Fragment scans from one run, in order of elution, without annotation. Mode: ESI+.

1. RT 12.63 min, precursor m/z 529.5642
510.4544 / 999
511.3178 / 366
527.4478 / 227
443.4902 / 180
317.2884 / 161
482.8638 / 136
509.3356 / 134
513.4883 / 115
493.2981 / 80
512.3462 / 72
444.4608 / 63
191.1569 / 63
429.4963 / 47
495.3210 / 46

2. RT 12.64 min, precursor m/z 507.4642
283.2104 / 999
313.2979 / 578
133.1249 / 384
177.2074 / 372
357.2108 / 265
419.4486 / 132
463.4151 / 131
314.3596 / 101
221.1307 / 97
284.2961 / 95
265.1897 / 87
358.3560 / 60
420.5150 / 45

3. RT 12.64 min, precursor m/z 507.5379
283.1778 / 999
313.3285 / 535
177.1634 / 360
357.3056 / 302
419.4667 / 141
463.4521 / 124
284.2781 / 116
314.2453 / 97
265.3107 / 90
358.3409 / 65
269.3018 / 51
239.1684 / 42

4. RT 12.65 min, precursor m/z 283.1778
177.1920 / 999
133.0671 / 851
195.2501 / 151
221.2034 / 111
239.2785 / 102
265.1887 / 81
178.2149 / 53

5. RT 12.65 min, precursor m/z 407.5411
360.3912 / 999

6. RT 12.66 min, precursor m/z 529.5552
510.5239 / 999
527.5176 / 317
511.4990 / 308
443.3956 / 167
317.1934 / 161
509.5007 / 115
492.9625 / 102
513.4189 / 96
444.3565 / 79
512.3418 / 78
191.1722 / 78

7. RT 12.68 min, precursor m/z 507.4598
283.2186 / 999
313.3155 / 564
133.1284 / 438
177.2048 / 353
357.2954 / 323
419.4185 / 147
463.4202 / 124
284.2943 / 112
265.2146 / 112
314.3378 / 109
221.1432 / 82
358.3825 / 72
269.2954 / 65
195.1879 / 45

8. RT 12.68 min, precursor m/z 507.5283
283.2781 / 999
313.2768 / 530
133.1048 / 400
177.1018 / 363
357.2329 / 323
419.4602 / 150
463.4661 / 146
221.1277 / 101
284.3243 / 95
314.3176 / 93
265.1765 / 91
269.2765 / 68
358.3734 / 62
505.4588 / 50
195.1407 / 45
420.3966 / 43

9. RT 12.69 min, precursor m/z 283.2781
177.2022 / 999
133.1444 / 816
89.0719 / 484
239.2043 / 184
265.2518 / 119
178.2216 / 64

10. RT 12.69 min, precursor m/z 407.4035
360.4272 / 999
361.4377 / 250

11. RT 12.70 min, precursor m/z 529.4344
510.4420 / 999
511.4135 / 517
443.3746 / 229
527.3844 / 182
513.4696 / 171
509.4174 / 123
483.2884 / 118
512.4122 / 110
444.3455 / 109
429.2812 / 92
485.9391 / 81
491.5717 / 72
492.7263 / 70
191.1537 / 67
482.5355 / 62
471.2888 / 61
497.3358 / 56
484.0916 / 50
392.8689 / 46
520.1170 / 44
317.2699 / 43
291.3324 / 43
475.4265 / 41

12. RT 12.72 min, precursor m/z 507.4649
283.2540 / 999
313.2990 / 530
133.1568 / 428
177.2074 / 375
357.2661 / 285
419.4785 / 141
463.4123 / 137
284.2800 / 117
314.3840 / 95
265.2121 / 90
221.0664 / 85
239.1942 / 47

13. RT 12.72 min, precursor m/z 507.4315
283.2542 / 999
313.3037 / 513
133.1777 / 442
177.0924 / 352
357.1882 / 285
463.5062 / 171
419.4435 / 158
284.3209 / 121
265.2016 / 98
221.1539 / 86
269.3058 / 73
505.4794 / 66
358.3132 / 53
195.2199 / 46
239.2900 / 44

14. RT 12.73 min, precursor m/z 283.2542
177.1167 / 999
195.0849 / 195
265.2664 / 130
239.2048 / 129
221.1966 / 116
178.2040 / 61

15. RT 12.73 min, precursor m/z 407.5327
360.3767 / 999
361.4893 / 272
362.4630 / 42

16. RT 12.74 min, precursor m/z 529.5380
510.5213 / 999
443.3255 / 421
511.5512 / 374
527.4641 / 312
512.4539 / 138
509.3925 / 136
482.9202 / 96
191.2205 / 95
444.2801 / 80
513.4880 / 79
495.4493 / 71
317.3296 / 68
493.4355 / 65
471.3068 / 55
327.1591 / 49
469.4088 / 47
233.0910 / 45
239.1637 / 45
429.3137 / 43

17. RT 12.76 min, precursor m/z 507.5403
283.1899 / 999
313.3678 / 505
133.1435 / 406
177.1489 / 355
357.2822 / 288
419.4360 / 146
463.5393 / 128
221.1597 / 113
284.2783 / 102
265.1874 / 93
358.4012 / 64
239.1508 / 52
420.5135 / 49

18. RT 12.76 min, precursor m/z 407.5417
360.3673 / 999
361.3907 / 248

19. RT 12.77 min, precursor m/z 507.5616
283.2505 / 999
313.2709 / 517
133.1664 / 376
177.2082 / 329
357.2226 / 233
419.4432 / 156
284.3434 / 128
463.4216 / 118
314.3470 / 97
221.2471 / 95
265.2586 / 86
505.4854 / 82
269.3393 / 61
358.3178 / 59

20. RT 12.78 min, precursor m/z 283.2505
177.1914 / 999
221.1558 / 145
195.2391 / 129
239.1792 / 103
265.2958 / 100
178.1781 / 85

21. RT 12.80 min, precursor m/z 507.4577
283.2428 / 999
313.2202 / 526
133.1193 / 362
177.1023 / 331
357.2009 / 297
419.4706 / 147
463.4957 / 123
221.1702 / 113
314.3781 / 108
265.2226 / 95
358.2762 / 66
269.3219 / 41
195.1640 / 40

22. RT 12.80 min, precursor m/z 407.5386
360.3993 / 999
361.4024 / 245

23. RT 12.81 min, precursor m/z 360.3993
300.8923 / 999
345.4157 / 337
343.4140 / 244

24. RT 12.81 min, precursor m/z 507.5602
283.2385 / 999
313.2912 / 496
133.1136 / 390
177.1493 / 373
357.2370 / 290
419.3727 / 159
463.3858 / 134
284.3110 / 115
505.4684 / 105
265.2493 / 105
221.2347 / 101
358.3589 / 70
491.4695 / 61
464.3637 / 53
195.2184 / 42

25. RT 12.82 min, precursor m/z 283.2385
133.1541 / 999
177.1196 / 740
195.2153 / 143
221.0340 / 117
178.1768 / 108
196.2021 / 51

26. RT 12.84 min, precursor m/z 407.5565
360.3598 / 999
361.4301 / 233

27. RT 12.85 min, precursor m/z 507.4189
283.3337 / 999
313.2673 / 637
133.1482 / 429
357.2848 / 360
177.1522 / 346
419.3918 / 203
284.2370 / 123
314.3910 / 120
463.5055 / 114
221.1841 / 109
265.1867 / 109
358.4032 / 69
420.4607 / 50

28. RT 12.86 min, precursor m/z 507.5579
283.2350 / 999
313.2956 / 548
133.0871 / 436
177.1165 / 311
357.1956 / 281
505.4247 / 214
463.4192 / 172
419.4915 / 158
284.2392 / 113
221.1456 / 93
265.2700 / 84
314.3871 / 79
358.3858 / 73
489.3335 / 64
269.3190 / 61
487.3269 / 52
420.4300 / 46
445.2049 / 42

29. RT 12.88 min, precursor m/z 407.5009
360.3743 / 999

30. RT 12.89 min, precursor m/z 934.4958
917.4952 / 999
918.4609 / 314
899.5334 / 311
900.6247 / 163

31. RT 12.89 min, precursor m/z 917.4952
899.6894 / 999
900.6511 / 187
671.5239 / 130
799.4505 / 83
443.4737 / 51

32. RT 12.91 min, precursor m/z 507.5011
283.1908 / 999
313.2987 / 523
133.1503 / 418
177.1477 / 382
357.3315 / 305
265.2294 / 136
419.3938 / 132
463.5013 / 128
314.3519 / 108
221.1834 / 101
284.2903 / 101
358.3861 / 79
464.3594 / 59
487.3762 / 52
420.4607 / 49

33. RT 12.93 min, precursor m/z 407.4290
361.4020 / 999
362.3410 / 171
405.2729 / 75

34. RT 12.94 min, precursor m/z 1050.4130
671.0750 / 999
584.8230 / 895
498.8831 / 795
412.8557 / 692
327.0354 / 612
603.1685 / 599
757.0662 / 575
517.2867 / 467
843.1807 / 400
345.2475 / 323
384.2844 / 305
241.0106 / 296
431.1992 / 289
928.8675 / 282
775.1932 / 279
689.2153 / 262
1033.2925 / 236
1013.4120 / 226
1014.9379 / 202
385.3370 / 200
585.9911 / 194
499.9056 / 180
671.9974 / 167
756.4172 / 152
690.4675 / 135
326.2546 / 129
861.2696 / 128
758.0970 / 119
947.2902 / 118
604.2841 / 114
432.2564 / 110
929.8972 / 100
842.5516 / 93
1015.9045 / 92
1034.4357 / 92
844.1815 / 90

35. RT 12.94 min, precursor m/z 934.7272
917.5223 / 999
918.5129 / 346
899.5964 / 323
900.5569 / 155

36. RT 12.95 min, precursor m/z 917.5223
899.7039 / 999
900.7219 / 254
671.4428 / 109
799.4423 / 90
443.3453 / 68
789.5241 / 45

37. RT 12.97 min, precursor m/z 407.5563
360.3843 / 999
361.4272 / 230

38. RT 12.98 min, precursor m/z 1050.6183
670.8629 / 999
498.9120 / 872
585.0770 / 741
326.8784 / 727
412.6841 / 679
603.2602 / 551
757.1328 / 493
517.2114 / 473
843.2120 / 442
431.2892 / 416
689.2785 / 412
240.8732 / 334
1033.1368 / 262
928.9077 / 258
584.4700 / 255
345.1404 / 208
672.1415 / 208
775.1624 / 194
385.2517 / 177
586.0635 / 175
758.0416 / 174
384.2990 / 165
947.2003 / 143
499.9869 / 136
756.4778 / 131
861.2147 / 120
1014.9404 / 113
1013.4427 / 109
929.8736 / 105
776.2209 / 91
604.2882 / 89
1015.7055 / 85
518.3695 / 83
1031.4379 / 78
328.1017 / 76
1048.0116 / 76

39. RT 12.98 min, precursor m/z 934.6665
917.4504 / 999
918.5159 / 391
899.5733 / 346
900.6570 / 172

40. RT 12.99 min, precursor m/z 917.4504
899.5466 / 999
900.6496 / 283
671.4701 / 149
799.5573 / 75
443.3576 / 48
789.5450 / 43

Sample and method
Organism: Halococcoides cellulosivorans
MS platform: LTQ XL
Run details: setting: hypersaline lake isolate; material: archaeal biomass lipid extract
Dataset: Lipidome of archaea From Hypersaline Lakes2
